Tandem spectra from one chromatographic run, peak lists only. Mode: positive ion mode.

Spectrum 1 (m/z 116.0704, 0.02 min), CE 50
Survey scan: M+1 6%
> 20 % | 70.0650; 116.0705

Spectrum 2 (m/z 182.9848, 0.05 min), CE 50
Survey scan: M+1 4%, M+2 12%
> 20 % | 55.0803; 70.0651; 72.0809; 84.0446; 97.9688; 113.9639; 126.0221

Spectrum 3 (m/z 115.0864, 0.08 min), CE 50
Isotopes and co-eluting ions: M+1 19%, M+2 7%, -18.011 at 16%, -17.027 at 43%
> 20 % | 70.0650
≤ 20 % | 42.5921; 57.1937; 71.2888; 97.0758; 115.0868

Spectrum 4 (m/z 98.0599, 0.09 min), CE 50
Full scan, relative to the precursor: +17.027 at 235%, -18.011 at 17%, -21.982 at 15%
> 20 % | 70.0650; 98.0598

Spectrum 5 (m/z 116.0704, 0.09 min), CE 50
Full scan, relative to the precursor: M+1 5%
> 20 % | 70.0650; 116.0704

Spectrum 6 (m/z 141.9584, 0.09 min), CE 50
> 20 % | 70.0650; 96.0811
≤ 20 % | 114.0912; 123.8856

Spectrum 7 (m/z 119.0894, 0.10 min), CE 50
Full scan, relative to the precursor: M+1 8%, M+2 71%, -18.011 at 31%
> 20 % | 51.3274; 56.4942; 58.0143; 67.1273; 69.2021; 73.0840

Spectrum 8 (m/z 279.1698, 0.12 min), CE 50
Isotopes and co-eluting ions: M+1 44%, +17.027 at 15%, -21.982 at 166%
> 20 % | 53.9253; 70.0650; 86.0963; 120.0806

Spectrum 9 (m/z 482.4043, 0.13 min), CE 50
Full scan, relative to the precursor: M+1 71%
> 20 % | 51.6507; 70.1411; 89.0600; 177.1098; 211.4474; 228.3794; 228.4670

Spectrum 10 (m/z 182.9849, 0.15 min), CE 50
> 20 % | 43.0145; 70.0651; 72.0804; 85.9513; 97.9680

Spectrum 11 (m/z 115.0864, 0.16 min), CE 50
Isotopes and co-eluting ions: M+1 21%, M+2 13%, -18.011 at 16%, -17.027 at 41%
> 20 % | 70.0650
≤ 20 % | 68.9785; 82.0679; 97.0753; 115.0869

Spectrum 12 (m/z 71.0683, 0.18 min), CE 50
> 20 % | 71.0683
≤ 20 % | 45.2559; 52.3106; 58.0595

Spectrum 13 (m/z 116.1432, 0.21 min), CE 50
> 20 % | 70.0650

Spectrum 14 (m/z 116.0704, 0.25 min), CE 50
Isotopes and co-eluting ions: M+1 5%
> 20 % | 70.0650; 116.0705

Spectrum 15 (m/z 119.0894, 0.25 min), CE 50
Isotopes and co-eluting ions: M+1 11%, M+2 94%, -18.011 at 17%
> 20 % | 58.8438; 72.1218; 73.0840; 86.9186; 103.0536

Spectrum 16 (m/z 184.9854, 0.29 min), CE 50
> 20 % | 43.0020; 48.7704; 58.4835; 61.4771; 62.1244; 74.7063; 76.9413; 83.7495; 146.6441

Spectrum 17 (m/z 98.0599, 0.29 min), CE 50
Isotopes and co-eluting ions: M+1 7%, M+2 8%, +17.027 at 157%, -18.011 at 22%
> 20 % | 70.0652; 98.0605

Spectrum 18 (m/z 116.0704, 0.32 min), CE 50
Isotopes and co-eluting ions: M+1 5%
> 20 % | 70.0650; 116.0705

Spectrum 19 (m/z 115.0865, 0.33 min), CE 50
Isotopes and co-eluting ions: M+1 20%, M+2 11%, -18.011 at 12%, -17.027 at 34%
> 20 % | 70.0650
≤ 20 % | 50.6772; 63.9303; 64.5385; 65.1020; 115.0865

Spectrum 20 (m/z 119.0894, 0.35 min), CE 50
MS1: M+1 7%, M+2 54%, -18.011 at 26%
> 20 % | 45.0411; 66.9840; 73.0842; 85.8882

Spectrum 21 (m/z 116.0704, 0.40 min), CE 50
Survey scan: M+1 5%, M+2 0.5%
> 20 % | 70.0650; 116.0705

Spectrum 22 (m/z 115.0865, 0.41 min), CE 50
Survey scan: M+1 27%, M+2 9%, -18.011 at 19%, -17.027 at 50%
> 20 % | 70.0651
≤ 20 % | 52.9282; 64.5066

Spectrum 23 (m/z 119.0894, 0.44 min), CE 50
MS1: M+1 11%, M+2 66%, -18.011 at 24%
> 20 % | 47.3738; 55.7138; 70.3699; 72.0469; 73.0841; 103.0541

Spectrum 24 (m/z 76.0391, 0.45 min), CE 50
> 20 % | 76.0393

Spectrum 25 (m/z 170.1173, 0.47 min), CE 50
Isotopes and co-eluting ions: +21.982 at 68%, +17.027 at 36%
> 20 % | 61.0869; 64.4465; 159.7577; 170.1149

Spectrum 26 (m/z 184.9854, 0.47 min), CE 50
> 20 % | 70.0650; 72.0807; 74.9771; 86.0965

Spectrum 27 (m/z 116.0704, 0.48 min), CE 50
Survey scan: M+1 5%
> 20 % | 70.0650; 116.0705

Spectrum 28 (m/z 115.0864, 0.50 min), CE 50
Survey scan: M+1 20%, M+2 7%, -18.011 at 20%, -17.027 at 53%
> 20 % | 70.0650
≤ 20 % | 43.9960; 91.8718; 115.0864

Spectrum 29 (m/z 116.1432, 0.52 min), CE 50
> 20 % | 70.0650

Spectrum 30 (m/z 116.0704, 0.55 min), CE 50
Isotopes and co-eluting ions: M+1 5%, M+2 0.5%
> 20 % | 70.0650; 116.0705

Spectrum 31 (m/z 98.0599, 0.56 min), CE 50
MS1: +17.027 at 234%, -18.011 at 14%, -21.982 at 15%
> 20 % | 70.0649; 98.0599

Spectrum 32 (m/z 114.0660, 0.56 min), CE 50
> 20 % | 44.0494; 68.0494; 114.0664

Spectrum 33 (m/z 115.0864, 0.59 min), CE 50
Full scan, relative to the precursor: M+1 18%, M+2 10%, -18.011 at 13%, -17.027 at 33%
> 20 % | 70.0650
≤ 20 % | 40.6658; 47.7337; 79.1742; 79.4083; 82.2552; 94.2606; 94.2893; 115.0867

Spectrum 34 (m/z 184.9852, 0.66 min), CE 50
> 20 % | 45.7680; 72.0436

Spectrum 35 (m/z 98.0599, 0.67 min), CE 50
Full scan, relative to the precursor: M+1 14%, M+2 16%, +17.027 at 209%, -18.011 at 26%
> 20 % | 70.0652; 98.0598

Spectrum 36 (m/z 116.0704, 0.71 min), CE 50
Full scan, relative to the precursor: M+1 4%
> 20 % | 70.0650; 116.0705

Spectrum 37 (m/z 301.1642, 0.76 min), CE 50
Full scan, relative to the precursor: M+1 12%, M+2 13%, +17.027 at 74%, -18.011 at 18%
> 20 % | 62.9087; 97.2425; 228.4282; 274.0327

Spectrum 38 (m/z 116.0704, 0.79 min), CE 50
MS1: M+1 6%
> 20 % | 70.0651; 116.0705

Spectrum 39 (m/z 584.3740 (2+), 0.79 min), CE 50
> 20 % | 133.0862; 228.4042; 228.4368
≤ 20 % | 153.3386; 441.1309

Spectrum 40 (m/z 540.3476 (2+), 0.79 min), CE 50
> 20 % | 133.0859; 228.4060; 228.4383; 283.2643; 340.3216
≤ 20 % | 272.1441; 478.7096; 943.0374

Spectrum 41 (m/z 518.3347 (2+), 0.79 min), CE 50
> 20 % | 228.4076; 228.4390
≤ 20 % | 130.7369; 133.0859; 155.2041; 177.1115; 181.9433

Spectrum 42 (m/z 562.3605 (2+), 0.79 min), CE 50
> 20 % | 228.4175
≤ 20 % | 133.0864; 141.5082; 228.3914; 267.5578; 281.2953; 417.8548; 660.3899

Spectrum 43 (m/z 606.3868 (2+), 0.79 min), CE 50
> 20 % | 133.0864; 228.4179; 327.0789; 383.1409; 439.2080; 495.2636
≤ 20 % | 200.0601; 217.1704; 603.1779

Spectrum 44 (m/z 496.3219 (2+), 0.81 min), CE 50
> 20 % | 188.1444; 228.4001; 228.4326
≤ 20 % | 103.4716; 121.1846; 125.2708; 133.0861; 154.1231; 170.4770; 174.1288; 287.2109; 343.2485; 491.0247; 507.7913; 792.6090

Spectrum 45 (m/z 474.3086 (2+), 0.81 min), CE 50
> 20 % | 103.0755; 228.3975; 228.4284
≤ 20 % | 110.8743; 114.7530; 120.2560; 133.0863; 143.2748; 251.0479; 806.3951

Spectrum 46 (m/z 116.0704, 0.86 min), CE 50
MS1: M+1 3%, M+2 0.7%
> 20 % | 70.0650; 116.0705

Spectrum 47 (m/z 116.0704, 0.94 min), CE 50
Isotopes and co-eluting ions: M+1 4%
> 20 % | 70.0650; 116.0705

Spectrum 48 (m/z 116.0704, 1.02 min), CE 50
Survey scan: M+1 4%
> 20 % | 70.0650
≤ 20 % | 116.0705

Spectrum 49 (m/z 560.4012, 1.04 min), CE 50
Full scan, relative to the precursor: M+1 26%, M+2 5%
> 20 % | 70.0651; 72.0808; 86.0963; 108.0122; 171.1498; 196.7850; 371.7655

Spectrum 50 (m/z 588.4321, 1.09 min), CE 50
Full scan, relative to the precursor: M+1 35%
> 20 % | 70.0651; 73.4570; 86.0964; 96.4133; 228.3980; 228.4287; 268.9931; 317.4727

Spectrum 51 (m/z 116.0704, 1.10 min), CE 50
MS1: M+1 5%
> 20 % | 70.0650; 116.0704

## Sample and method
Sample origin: Escherichia coli
Acquired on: Thermo Orbitrap Exploris 240
Time: 0 h
Material: culture supernatant
Strain: clinical isolate
Treatment: untreated growth control
Study: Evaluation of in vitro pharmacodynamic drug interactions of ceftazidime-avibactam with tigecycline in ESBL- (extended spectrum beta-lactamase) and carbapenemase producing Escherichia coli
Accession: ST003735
